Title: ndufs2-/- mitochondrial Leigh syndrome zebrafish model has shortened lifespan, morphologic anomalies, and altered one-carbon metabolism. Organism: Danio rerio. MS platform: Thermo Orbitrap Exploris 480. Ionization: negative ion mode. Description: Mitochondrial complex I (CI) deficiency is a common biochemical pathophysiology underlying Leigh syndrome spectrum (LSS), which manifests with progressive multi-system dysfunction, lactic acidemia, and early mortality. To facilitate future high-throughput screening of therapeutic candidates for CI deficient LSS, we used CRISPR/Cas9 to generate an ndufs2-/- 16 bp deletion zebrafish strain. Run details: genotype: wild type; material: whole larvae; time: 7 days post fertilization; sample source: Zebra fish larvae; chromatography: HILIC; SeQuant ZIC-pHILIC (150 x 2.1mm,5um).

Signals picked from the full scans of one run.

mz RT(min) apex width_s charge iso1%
426.013 9.73 1.0e6 13 - -
402.995 9.73 7.9e5 11 - -
616.248 9.73 3.9e5 14 1 47
241.058 9.73 3.7e5 9 - -
823.552 9.73 3.2e5 10 2 53
257.240 9.73 2.3e5 6 - -
586.060 9.73 1.6e5 10 - -
546.943 9.73 1.3e5 19 - -
103.004 9.75 4.6e5 13 - -
338.067 9.75 4.3e5 13 - -
538.956 9.75 2.3e5 14 - -
254.914 9.75 2.0e5 20 - -
641.923 9.75 1.7e5 23 - -
91.030 9.75 1.3e5 23 - -
199.098 9.75 1.2e5 47 - -
190.036 9.78 4.8e5 9 - -
647.918 9.78 4.7e5 20 1 16
259.013 9.78 3.3e5 13 - -
159.103 9.78 1.4e5 49 - -
255.229 9.78 1.1e5 23 - -
742.070 9.80 1.5e6 13 1 24
254.982 9.80 1.5e6 31 - -
569.552 9.80 9.2e5 13 2 52
146.046 9.80 8.3e5 10 - -
620.021 9.80 7.1e5 11 1 17
823.050 9.80 4.7e5 10 1 36
1118.142 9.80 2.8e5 11 1 42
343.995 9.80 2.7e5 31 - -
549.953 9.80 2.5e5 21 - -
580.543 9.80 1.9e5 11 2 48
402.982 9.80 1.7e5 6 - -
90.028 9.80 1.5e5 21 - -
272.089 9.80 1.4e5 10 - -
248.974 9.82 2.1e6 29 - -
633.128 9.82 1.6e6 11 1 24
149.009 9.82 1.3e6 11 - -
306.067 9.82 4.7e5 10 2 23
834.544 9.82 1.3e5 7 - -
649.102 9.85 6.4e5 11 1 26
406.093 9.85 2.9e5 14 - -
655.110 9.85 2.6e5 13 - -
189.041 9.85 1.7e5 11 - -
671.084 9.85 1.7e5 11 - -
321.047 9.85 1.6e5 10 - -
379.136 9.85 1.6e5 34 - -
1047.344 9.85 1.1e5 13 - -
118.999 9.87 8.9e5 10 - -
285.271 9.87 2.2e5 10 - -
136.008 9.87 1.8e5 10 - -
181.001 9.90 4.7e5 30 - -
235.004 9.90 3.1e5 7 - -
198.992 9.90 2.2e5 22 - -
217.980 9.90 2.2e5 9 - -
218.013 9.90 2.1e5 9 - -
314.966 9.90 1.2e5 14 - -
588.076 9.92 9.8e5 13 1 16
313.005 9.92 4.5e5 11 - -
174.947 9.92 3.6e5 21 - -
178.973 9.92 3.4e5 21 - -
647.930 9.92 2.2e5 17 - -
390.982 9.92 1.9e5 10 - -
294.994 9.92 1.9e5 21 - -
236.988 9.92 1.8e5 23 - -
266.035 9.92 1.6e5 14 - -
262.964 9.94 7.1e5 9 - -
156.991 9.94 6.7e5 42 - -
165.041 9.94 3.9e5 24 - -
246.992 9.94 3.0e5 10 - -
252.925 9.94 1.6e5 16 - -
168.982 9.97 9.4e5 14 - -
340.941 9.97 2.6e5 9 - -
402.012 9.97 2.5e5 13 - -
234.914 9.97 1.7e5 19 - -
263.978 9.97 1.6e5 13 - -
244.953 9.97 1.3e5 9 - -
217.083 9.97 1.3e5 10 - -
156.005 9.97 1.3e5 13 - -
170.997 9.97 1.3e5 21 - -
173.010 9.97 1.2e5 27 - -
194.906 9.99 6.0e5 13 - -
172.958 9.99 5.5e5 19 - -
226.942 9.99 2.3e5 9 - -
288.960 9.99 1.7e5 10 - -
272.884 9.99 1.2e5 14 - -
366.937 9.99 1.2e5 9 - -
275.089 10.02 3.2e5 9 - -
295.086 10.02 3.0e5 10 - -
185.046 10.02 1.7e5 19 - -
193.024 10.02 1.4e5 23 - -
262.954 10.04 2.7e5 6 - -
166.976 10.04 2.0e5 10 - -
167.021 10.04 1.7e5 11 - -
309.010 10.04 1.5e5 10 - -
232.010 10.04 1.4e5 21 - -
351.057 10.06 1.6e6 7 1 12
209.976 10.06 7.1e5 6 - -
285.073 10.06 6.0e5 7 1 13
366.928 10.06 5.9e5 6 - -
198.955 10.06 2.4e5 6 - -
228.922 10.06 2.2e5 6 - -
